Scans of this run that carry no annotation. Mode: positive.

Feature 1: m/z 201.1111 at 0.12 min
- TOP (> 50 %): 129.0525 / 183.1147
- HIGH (20–50 %): 111.0912
- MID (5–20 %): 169.0521
- LOW (≤ 5 %): 153.0413 / 155.0791 / 157.0667 / 158.0984 / 159.1334 / 165.1164 / 173.0160 / 187.1759

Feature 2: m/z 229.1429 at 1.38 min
- TOP (> 50 %): 211.1378
- HIGH (20–50 %): 129.1019 / 147.0997
- MID (5–20 %): 111.1208 / 193.1222
- LOW (≤ 5 %): 141.1483 / 183.0671 / 197.0260 / 201.1353 / 212.0856

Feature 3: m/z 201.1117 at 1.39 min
- TOP (> 50 %): 129.0696 / 183.0881
- HIGH (20–50 %): 111.0948
- MID (5–20 %): 147.0494 / 168.9785
- LOW (≤ 5 %): 101.1314 / 153.0600 / 155.0080 / 156.9655 / 165.1818 / 173.0042 / 186.9966

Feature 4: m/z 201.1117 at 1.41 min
- TOP (> 50 %): 129.0445 / 183.0401
- HIGH (20–50 %): 111.0865
- MID (5–20 %): 147.0520 / 169.0402
- LOW (≤ 5 %): 101.0922 / 153.0583 / 155.1020 / 157.0138 / 159.0799 / 165.1191 / 173.0056

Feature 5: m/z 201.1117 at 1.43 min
- TOP (> 50 %): 129.1106 / 183.1216
- HIGH (20–50 %): 111.1026
- MID (5–20 %): 147.1201 / 169.0199
- LOW (≤ 5 %): 127.1614 / 153.1693 / 155.0162 / 157.0835 / 158.0509 / 159.1962 / 165.1094 / 173.1276

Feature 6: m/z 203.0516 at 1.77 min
- TOP (> 50 %): 143.0295
- MID (5–20 %): 80.9548 / 82.9640 / 185.0242
- LOW (≤ 5 %): 112.0910 / 112.9704 / 146.8255 / 161.0553

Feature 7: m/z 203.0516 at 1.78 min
- TOP (> 50 %): 143.1416
- HIGH (20–50 %): 83.0051
- MID (5–20 %): 81.0824 / 185.1087
- LOW (≤ 5 %): 157.0922 / 159.1342

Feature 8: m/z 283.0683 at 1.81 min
- TOP (> 50 %): 239.0701
- HIGH (20–50 %): 152.9641 / 214.8124 / 217.1317
- MID (5–20 %): 165.0067 / 219.0735 / 223.0319 / 224.9028 / 240.1137 / 244.9029 / 246.9457
- LOW (≤ 5 %): 105.1341 / 141.0219 / 153.9395 / 166.9790 / 201.1243 / 207.1505 / 209.0747 / 220.2470 / 237.2806 / 250.9866 / 265.3231

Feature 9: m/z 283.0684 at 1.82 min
- TOP (> 50 %): 239.1139
- HIGH (20–50 %): 152.9810
- MID (5–20 %): 141.0306 / 214.8640 / 217.1583 / 219.1606 / 222.8747 / 224.8969 / 245.0551 / 246.8751
- LOW (≤ 5 %): 157.1192 / 165.0275 / 201.2051 / 236.9331 / 240.0762 / 251.2228 / 253.1196

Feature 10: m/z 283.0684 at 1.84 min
- TOP (> 50 %): 239.0643
- HIGH (20–50 %): 152.9223 / 217.1158
- MID (5–20 %): 214.8705 / 219.1107 / 224.8418 / 240.1734 / 245.0066 / 246.8981 / 251.0829
- LOW (≤ 5 %): 141.0251 / 165.0616 / 222.9970 / 237.0223 / 265.1180 / 274.3251

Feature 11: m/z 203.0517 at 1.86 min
- TOP (> 50 %): 143.0614 / 184.9874
- MID (5–20 %): 83.0102 / 113.0629

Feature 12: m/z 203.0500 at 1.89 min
- TOP (> 50 %): 143.0408
- HIGH (20–50 %): 185.0565
- MID (5–20 %): 113.0011 / 121.0906 / 159.1754 / 188.0406
- LOW (≤ 5 %): 120.0251 / 133.0196 / 145.9700 / 173.0903

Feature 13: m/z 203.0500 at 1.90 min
- TOP (> 50 %): 143.0754
- HIGH (20–50 %): 185.1464
- MID (5–20 %): 113.0717
- LOW (≤ 5 %): 132.1732 / 165.0962 / 189.0840

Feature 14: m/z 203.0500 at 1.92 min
- TOP (> 50 %): 116.0973 / 143.0875 / 185.1335
- MID (5–20 %): 113.0477 / 147.1767 / 171.1637 / 186.1657
- LOW (≤ 5 %): 160.1192

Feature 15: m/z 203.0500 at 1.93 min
- TOP (> 50 %): 158.1279 / 172.1081
- HIGH (20–50 %): 115.1223 / 133.1777
- MID (5–20 %): 70.0689 / 143.1514 / 185.0438
- LOW (≤ 5 %): 83.0315 / 113.0528 / 126.1618 / 132.1449 / 141.1430 / 175.1177 / 180.1146 / 185.8129

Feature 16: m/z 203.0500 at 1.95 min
- TOP (> 50 %): 116.1363 / 158.1929 / 172.1982
- HIGH (20–50 %): 115.1365
- MID (5–20 %): 70.0817 / 143.1696 / 185.0992
- LOW (≤ 5 %): 141.1028 / 159.1457 / 186.1795 / 188.2158

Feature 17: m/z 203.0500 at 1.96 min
- TOP (> 50 %): 172.0620 / 185.0757
- HIGH (20–50 %): 115.0532 / 116.0940 / 133.1761 / 158.0924
- MID (5–20 %): 126.1380 / 131.9535 / 143.0270 / 186.1379
- LOW (≤ 5 %): 98.0973 / 98.9679 / 111.0549 / 113.0654 / 114.0836 / 118.0761 / 133.9523 / 144.1628 / 159.1050

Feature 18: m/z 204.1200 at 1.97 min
- TOP (> 50 %): 85.0439 / 145.0342
- MID (5–20 %): 60.0883 / 144.1259

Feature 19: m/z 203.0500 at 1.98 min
- TOP (> 50 %): 172.0709 / 185.0728
- HIGH (20–50 %): 100.1075 / 116.1415 / 143.0535 / 158.1355
- MID (5–20 %): 126.1385 / 186.1811
- LOW (≤ 5 %): 83.0846 / 98.9910 / 113.1251 / 128.0952 / 130.0524 / 132.1505 / 144.0396 / 167.1658 / 175.0982

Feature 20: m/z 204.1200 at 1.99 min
- TOP (> 50 %): 85.0799 / 145.0552
- MID (5–20 %): 60.1031 / 144.1052

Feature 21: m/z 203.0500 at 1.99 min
- TOP (> 50 %): 143.0353 / 172.2110 / 185.1767
- HIGH (20–50 %): 115.1564 / 116.0823
- MID (5–20 %): 113.0712 / 129.1075 / 132.0799 / 159.1736 / 175.1226 / 186.0542
- LOW (≤ 5 %): 112.0227 / 121.0171 / 128.1692 / 130.1269 / 134.0252 / 188.0803

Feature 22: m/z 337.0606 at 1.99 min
- TOP (> 50 %): 203.0761 / 204.0328 / 217.0839 / 247.0998 / 279.1055
- HIGH (20–50 %): 175.0648 / 233.0618
- MID (5–20 %): 132.0129 / 138.0859 / 178.0276 / 221.0690 / 275.1408 / 291.0860 / 293.1469
- LOW (≤ 5 %): 146.0323 / 160.0282 / 205.0744 / 235.1022 / 248.0746 / 277.1737 / 280.0658 / 319.1213

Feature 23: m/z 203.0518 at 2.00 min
- TOP (> 50 %): 100.0969 / 143.1243 / 172.2173 / 185.0945
- HIGH (20–50 %): 113.1162 / 116.1508 / 158.1534
- MID (5–20 %): 115.0689 / 126.1519
- LOW (≤ 5 %): 114.0760 / 119.0115 / 137.0137 / 139.1336 / 144.1776 / 157.0344 / 159.0970 / 160.1106 / 161.1727 / 167.1441

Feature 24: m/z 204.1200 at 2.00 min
- TOP (> 50 %): 85.0655 / 145.0579
- MID (5–20 %): 60.0770 / 144.1001

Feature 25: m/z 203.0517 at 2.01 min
- TOP (> 50 %): 143.0759 / 172.0720 / 185.0456
- HIGH (20–50 %): 100.0714 / 133.1430 / 158.1581
- MID (5–20 %): 69.9940 / 82.9651 / 112.9268 / 124.9386 / 126.0499 / 147.0943 / 175.1975
- LOW (≤ 5 %): 71.0193 / 128.0206 / 129.1708 / 138.9568 / 173.1959

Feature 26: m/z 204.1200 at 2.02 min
- TOP (> 50 %): 85.0339 / 145.0252
- MID (5–20 %): 60.0448 / 144.1076

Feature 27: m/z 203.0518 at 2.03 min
- TOP (> 50 %): 116.1478 / 143.0980 / 172.1743 / 185.0881
- HIGH (20–50 %): 133.1741
- MID (5–20 %): 115.1426 / 132.1060 / 143.9491
- LOW (≤ 5 %): 88.1215 / 184.1915

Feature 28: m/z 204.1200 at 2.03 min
- TOP (> 50 %): 85.0708 / 145.0884
- MID (5–20 %): 60.0958 / 144.1556

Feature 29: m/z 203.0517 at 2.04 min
- TOP (> 50 %): 143.1423 / 158.1580 / 185.1087
- HIGH (20–50 %): 116.1558 / 172.2195
- MID (5–20 %): 113.1359 / 126.1251 / 129.1084 / 133.1255 / 143.9381 / 160.1034 / 174.9218
- LOW (≤ 5 %): 98.9512 / 128.1399 / 142.0749 / 150.1142 / 161.1285 / 168.1369 / 187.9345

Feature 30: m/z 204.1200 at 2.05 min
- TOP (> 50 %): 85.0752 / 145.0752
- MID (5–20 %): 60.1248 / 144.1690

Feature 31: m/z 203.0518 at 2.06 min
- TOP (> 50 %): 143.1545 / 172.1823 / 185.1213
- HIGH (20–50 %): 100.1287
- MID (5–20 %): 83.0596 / 126.0740 / 160.1343 / 175.0896
- LOW (≤ 5 %): 71.0897 / 118.1427 / 157.1539 / 167.0576 / 173.1714 / 186.0667

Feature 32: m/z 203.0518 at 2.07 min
- TOP (> 50 %): 143.0919 / 172.0935
- HIGH (20–50 %): 100.0362 / 116.1413 / 158.1877 / 185.0693
- MID (5–20 %): 70.0854 / 83.0320 / 113.1181 / 133.1541 / 157.0095 / 159.1098 / 172.8553
- LOW (≤ 5 %): 86.0887 / 140.0757 / 144.1406 / 160.0046 / 161.1623 / 174.9945

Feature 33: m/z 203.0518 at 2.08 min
- TOP (> 50 %): 143.1068
- HIGH (20–50 %): 116.1288 / 185.2388
- MID (5–20 %): 83.0859 / 100.0445 / 113.0781 / 133.1554 / 150.1145 / 159.0911 / 175.1663 / 186.1970
- LOW (≤ 5 %): 72.0956 / 114.1369

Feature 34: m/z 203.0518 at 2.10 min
- TOP (> 50 %): 143.0791 / 172.1612 / 185.1354
- HIGH (20–50 %): 116.0292 / 133.1314
- MID (5–20 %): 82.9353 / 126.1674 / 142.1411 / 173.0481 / 175.0794
- LOW (≤ 5 %): 107.1165 / 113.0336 / 114.1002 / 125.1691 / 127.1315 / 129.0486 / 129.9964

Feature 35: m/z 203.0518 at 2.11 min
- TOP (> 50 %): 116.1122 / 143.1150 / 172.1410
- HIGH (20–50 %): 100.0525 / 125.0670 / 158.1501 / 185.0535
- MID (5–20 %): 83.0406 / 113.1322 / 115.1393 / 132.1000 / 160.1537 / 175.1316 / 186.1614
- LOW (≤ 5 %): 138.9948 / 157.1883 / 159.0636 / 188.2104

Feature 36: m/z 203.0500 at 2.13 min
- TOP (> 50 %): 143.0874 / 158.1784 / 172.1117
- HIGH (20–50 %): 100.1366 / 115.1118 / 133.1028 / 185.0634
- MID (5–20 %): 83.0670 / 125.1362 / 131.0697 / 159.1715 / 160.1589 / 171.1172
- LOW (≤ 5 %): 99.0564 / 121.1483 / 129.1063 / 150.1944 / 157.0428 / 186.1302 / 188.1964

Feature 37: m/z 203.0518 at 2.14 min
- TOP (> 50 %): 143.0688 / 172.1524
- HIGH (20–50 %): 88.0835 / 115.1193 / 133.0672 / 185.1721
- MID (5–20 %): 70.0996 / 82.9854 / 116.1369 / 125.1491 / 160.1103 / 175.2238
- LOW (≤ 5 %): 72.0722 / 81.0214 / 113.0358 / 159.1271 / 161.1565 / 164.9435 / 167.1518 / 183.0031

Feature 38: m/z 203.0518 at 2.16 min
- TOP (> 50 %): 143.1450 / 172.1941 / 185.1042
- HIGH (20–50 %): 100.1262 / 116.1178 / 133.1542 / 158.1761
- MID (5–20 %): 131.0947 / 157.0735 / 186.2174
- LOW (≤ 5 %): 121.0835 / 129.1694 / 132.1742 / 146.1417 / 153.1301 / 159.0461 / 175.0732

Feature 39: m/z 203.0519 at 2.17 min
- TOP (> 50 %): 116.1193 / 143.0216 / 172.1945 / 185.1318
- HIGH (20–50 %): 100.1258 / 115.0931 / 133.0403 / 158.0717 / 186.1496
- MID (5–20 %): 113.1397 / 126.0645 / 160.1748 / 173.1439 / 175.1489
- LOW (≤ 5 %): 72.0737 / 83.0355 / 120.1254 / 171.0312

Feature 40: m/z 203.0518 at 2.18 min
- TOP (> 50 %): 133.1766 / 143.1383 / 158.2045 / 172.1318
- HIGH (20–50 %): 115.0624 / 128.1600 / 175.1018 / 185.1350
- MID (5–20 %): 83.0472 / 112.9913 / 147.1282 / 159.1943 / 186.0842
- LOW (≤ 5 %): 72.0997 / 102.0160 / 114.1390 / 155.0095 / 157.1072 / 174.1511

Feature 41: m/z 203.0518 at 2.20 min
- TOP (> 50 %): 116.1094 / 143.0776 / 158.0773 / 185.0903
- HIGH (20–50 %): 100.0932 / 133.1184 / 172.0525 / 175.1019
- MID (5–20 %): 70.0778 / 125.1020 / 186.0851
- LOW (≤ 5 %): 71.9182 / 83.0804 / 90.0271 / 105.1004 / 114.0305 / 144.1659 / 147.0522 / 160.0485 / 168.2058

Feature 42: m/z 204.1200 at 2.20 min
- TOP (> 50 %): 85.0480 / 145.0519
- MID (5–20 %): 60.0716 / 144.2296

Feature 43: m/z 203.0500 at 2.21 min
- TOP (> 50 %): 100.1368 / 143.0159 / 158.1860 / 172.0971 / 185.0761
- HIGH (20–50 %): 133.1185 / 159.1446 / 175.1954
- MID (5–20 %): 74.0627 / 102.0845 / 121.0488 / 126.1543 / 131.1607 / 141.1703 / 146.0168 / 156.9841 / 159.9585 / 161.1347 / 186.1992 / 188.1151
- LOW (≤ 5 %): 122.9971 / 137.0222

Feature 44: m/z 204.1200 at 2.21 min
- TOP (> 50 %): 85.0560 / 145.0713
- MID (5–20 %): 60.1215 / 144.1034

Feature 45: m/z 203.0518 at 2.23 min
- TOP (> 50 %): 116.1578 / 133.1217 / 143.1091 / 158.1269 / 172.1253 / 185.1753
- HIGH (20–50 %): 126.1404 / 149.9423 / 159.0810
- MID (5–20 %): 70.9252 / 115.1440 / 131.1039 / 175.1638 / 188.1112
- LOW (≤ 5 %): 93.1160 / 101.0444 / 114.0873 / 119.0890 / 157.1107 / 161.1440

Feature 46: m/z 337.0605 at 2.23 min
- TOP (> 50 %): 203.0965 / 204.0291 / 217.0794 / 247.1434 / 279.1421
- HIGH (20–50 %): 175.1054
- MID (5–20 %): 132.0574 / 138.0768 / 221.0886 / 233.0905 / 275.2295 / 291.1483 / 293.1408
- LOW (≤ 5 %): 146.0498 / 160.0919 / 178.0648 / 213.0799 / 235.1046 / 261.1450 / 277.0556 / 278.1349 / 319.1563

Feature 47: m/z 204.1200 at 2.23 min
- TOP (> 50 %): 85.0536 / 145.0679
- MID (5–20 %): 60.1162 / 144.2209

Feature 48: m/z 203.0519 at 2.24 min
- TOP (> 50 %): 143.0952 / 172.1206 / 185.1346
- HIGH (20–50 %): 116.1556 / 158.1705
- MID (5–20 %): 115.1525 / 125.1159 / 147.1732 / 150.0184 / 159.1613 / 186.1657
- LOW (≤ 5 %): 83.0795 / 107.0387 / 113.0695 / 130.1710 / 149.0653 / 157.1057 / 167.1160 / 172.9890 / 174.1026 / 188.0715

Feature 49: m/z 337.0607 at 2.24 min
- TOP (> 50 %): 203.0580 / 204.0134 / 217.0630 / 247.0641 / 279.1165
- HIGH (20–50 %): 175.0627
- MID (5–20 %): 132.0145 / 138.0778 / 221.0618 / 233.0595 / 275.1148 / 291.0968 / 293.1312
- LOW (≤ 5 %): 146.0329 / 160.0677 / 178.0264 / 189.1409 / 213.0637 / 235.0988 / 261.1510 / 277.1120 / 319.1906

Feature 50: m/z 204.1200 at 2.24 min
- TOP (> 50 %): 85.0253 / 145.0167
- MID (5–20 %): 60.0497 / 144.0995

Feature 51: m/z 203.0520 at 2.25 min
- TOP (> 50 %): 158.1761 / 172.1752 / 185.0803
- HIGH (20–50 %): 100.0985 / 116.0817 / 126.1331 / 143.1236
- MID (5–20 %): 115.1344 / 132.0490 / 186.0879 / 194.0236
- LOW (≤ 5 %): 113.9806 / 128.9980 / 159.1189 / 160.1599 / 161.1954 / 167.1758 / 173.9987 / 174.9731

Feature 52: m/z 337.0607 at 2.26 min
- TOP (> 50 %): 203.1012 / 204.0356 / 217.0987 / 247.1030 / 279.1325
- HIGH (20–50 %): 175.0854 / 233.1096
- MID (5–20 %): 132.0563 / 138.0955 / 146.0867 / 221.1204 / 275.1584 / 291.0974 / 293.1541
- LOW (≤ 5 %): 160.0648 / 178.0449 / 213.1588 / 235.1430 / 261.1143 / 277.1310 / 278.2386 / 319.1580

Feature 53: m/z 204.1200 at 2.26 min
- TOP (> 50 %): 85.0661 / 145.0475
- MID (5–20 %): 144.1304

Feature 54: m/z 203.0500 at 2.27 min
- TOP (> 50 %): 116.1556 / 143.0254 / 172.1596 / 185.1313
- HIGH (20–50 %): 133.1227
- MID (5–20 %): 65.0878 / 121.0824 / 125.1027 / 143.9756 / 157.1011 / 159.1702 / 160.1879 / 169.0260 / 175.1745 / 186.0979
- LOW (≤ 5 %): 84.0819 / 113.0505 / 119.0710 / 127.1076 / 131.9692 / 139.0664 / 141.1506

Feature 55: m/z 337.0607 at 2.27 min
- TOP (> 50 %): 203.1000 / 204.0141 / 217.0634 / 247.1178 / 279.1311
- HIGH (20–50 %): 175.0723 / 233.0657
- MID (5–20 %): 132.0235 / 138.1001 / 221.0805 / 275.1242 / 291.0977 / 293.1194
- LOW (≤ 5 %): 146.0550 / 160.0501 / 178.0293 / 213.0923 / 235.1086 / 261.1187 / 277.0994 / 278.0968 / 319.1025

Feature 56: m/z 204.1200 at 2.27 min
- TOP (> 50 %): 85.0869 / 145.0829

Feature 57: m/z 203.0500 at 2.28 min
- TOP (> 50 %): 100.0853 / 158.0934 / 172.0660 / 185.1854
- HIGH (20–50 %): 133.0754 / 142.9806 / 159.1280 / 186.1601
- MID (5–20 %): 72.0906 / 115.0082 / 126.1236 / 146.0467 / 153.2019 / 160.0334 / 175.1128 / 188.0953
- LOW (≤ 5 %): 117.1581 / 119.0346 / 131.1734 / 164.9584 / 171.0332 / 172.9372

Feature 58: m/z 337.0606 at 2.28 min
- TOP (> 50 %): 203.0651 / 203.9873 / 217.0481 / 247.0877 / 279.1030
- HIGH (20–50 %): 175.0371
- MID (5–20 %): 132.0212 / 138.0783 / 146.0329 / 221.0722 / 233.0591 / 275.1261 / 291.0564 / 293.0886
- LOW (≤ 5 %): 160.0590 / 177.9926 / 204.9711 / 213.0715 / 235.1375 / 261.0922 / 277.1531 / 319.1880

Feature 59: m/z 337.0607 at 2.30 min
- TOP (> 50 %): 203.0714 / 204.0154 / 217.0976 / 247.1134 / 279.1021
- HIGH (20–50 %): 175.0790 / 233.0995
- MID (5–20 %): 132.0601 / 138.0801 / 221.0674 / 275.1329 / 291.1146 / 293.1476
- LOW (≤ 5 %): 146.0371 / 160.0685 / 178.0605 / 213.0343 / 229.1383 / 235.1283 / 277.1035 / 278.1104 / 319.1413

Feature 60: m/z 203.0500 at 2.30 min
- TOP (> 50 %): 100.0780 / 116.0685 / 158.1021 / 172.1230 / 185.0694
- HIGH (20–50 %): 115.0798 / 143.0222 / 175.0312
- MID (5–20 %): 114.1339 / 131.1176 / 150.1215 / 159.0597 / 161.1354 / 186.1242 / 188.1419
- LOW (≤ 5 %): 83.0293 / 88.9383 / 111.0015 / 121.0043 / 135.1773 / 146.1329 / 169.1780

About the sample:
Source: Homo sapiens
MS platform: LTQ Orbitrap Velos (Thermo Scientific)
Preparation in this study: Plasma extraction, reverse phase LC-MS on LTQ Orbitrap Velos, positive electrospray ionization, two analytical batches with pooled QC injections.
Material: maternal plasma
Study: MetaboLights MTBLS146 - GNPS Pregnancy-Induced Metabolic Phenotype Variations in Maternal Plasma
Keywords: Homo sapiens
